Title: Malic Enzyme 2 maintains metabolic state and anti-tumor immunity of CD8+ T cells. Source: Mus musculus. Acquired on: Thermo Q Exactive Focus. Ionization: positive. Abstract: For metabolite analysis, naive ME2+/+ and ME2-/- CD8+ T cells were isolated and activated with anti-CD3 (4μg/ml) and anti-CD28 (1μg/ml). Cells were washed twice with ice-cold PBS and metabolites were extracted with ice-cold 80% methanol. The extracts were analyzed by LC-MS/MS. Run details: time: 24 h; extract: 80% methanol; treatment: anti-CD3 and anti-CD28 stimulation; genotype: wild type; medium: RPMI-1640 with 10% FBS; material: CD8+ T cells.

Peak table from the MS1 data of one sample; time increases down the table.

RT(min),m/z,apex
25.56,153.139,1.6e5
25.56,897.159,1.2e5
25.58,424.363,2.4e5
25.58,971.658,1.9e5
25.58,974.318,1.8e5
25.58,182.129,1.1e5
25.59,305.269,2.0e5
25.59,906.791,1.6e5
25.61,904.662,1.4e5
25.63,896.525,1.6e5
25.64,139.123,2.6e5
25.64,971.906,2.2e5
25.64,897.984,1.4e5
25.64,282.048,1.2e5
25.66,904.497,3.3e5
25.66,986.630,3.1e5
25.66,475.297,2.5e5
25.66,971.235,2.0e5
25.66,989.725,1.7e5
25.66,974.563,1.5e5
25.66,492.324,1.5e5
25.66,906.995,1.5e5
25.66,460.294,1.3e5
25.66,896.063,1.2e5
25.66,292.285,1.2e5
25.67,986.539,3.8e5
25.67,972.480,2.0e5
25.67,971.993,1.8e5
25.67,371.163,1.6e5
25.67,835.074,1.6e5
25.67,988.721,1.6e5
25.67,833.136,1.2e5
25.69,468.389,3.0e5
25.69,363.311,2.9e5
25.69,986.723,2.3e5
25.69,504.320,2.1e5
25.69,904.244,2.1e5
25.69,974.481,2.0e5
25.69,986.814,1.9e5
25.69,974.649,1.6e5
25.69,556.442,1.4e5
25.69,165.021,1.2e5
25.70,305.053,4.2e5
25.70,904.413,2.6e5
25.70,512.416,2.2e5
25.70,970.484,1.3e5
25.72,283.071,4.7e5
25.72,380.337,3.4e5
25.72,136.062,2.6e5
25.72,972.733,2.6e5
25.72,307.045,2.4e5
25.72,308.280,2.1e5
25.72,264.998,1.3e5
25.72,364.342,1.2e5
25.72,537.677,1.2e5
25.72,753.473,1.1e5
25.73,319.284,8.2e5
25.73,336.311,6.8e5
25.73,227.200,5.4e5
25.73,335.279,5.2e5
25.73,352.306,4.3e5
25.73,350.326,3.0e5
25.73,275.258,2.3e5
25.73,520.333,1.7e5
25.73,476.307,1.6e5
25.73,394.353,1.5e5
25.73,432.280,1.4e5
25.73,255.232,1.4e5
25.73,333.264,1.3e5
25.73,286.220,1.2e5
25.73,396.332,1.1e5
25.75,268.263,5.7e5
25.75,368.259,5.3e5
25.75,291.253,3.1e5
25.75,333.300,2.2e5
25.75,350.290,1.7e5
25.75,322.295,1.7e5
25.75,296.258,1.4e5
25.75,388.254,1.3e5
25.75,311.219,1.3e5
25.75,289.274,1.2e5
25.76,329.316,2.1e6
25.76,341.266,2.4e5
25.76,357.348,2.1e5
25.76,268.104,2.0e5
25.76,355.245,2.0e5
25.76,320.256,1.7e5
25.76,564.360,1.3e5
25.76,381.298,1.2e5
25.78,376.319,2.0e5
25.78,297.240,1.2e5
25.79,244.264,1.6e5
25.84,219.174,3.5e5
25.87,223.098,1.1e5
25.92,209.082,1.8e5
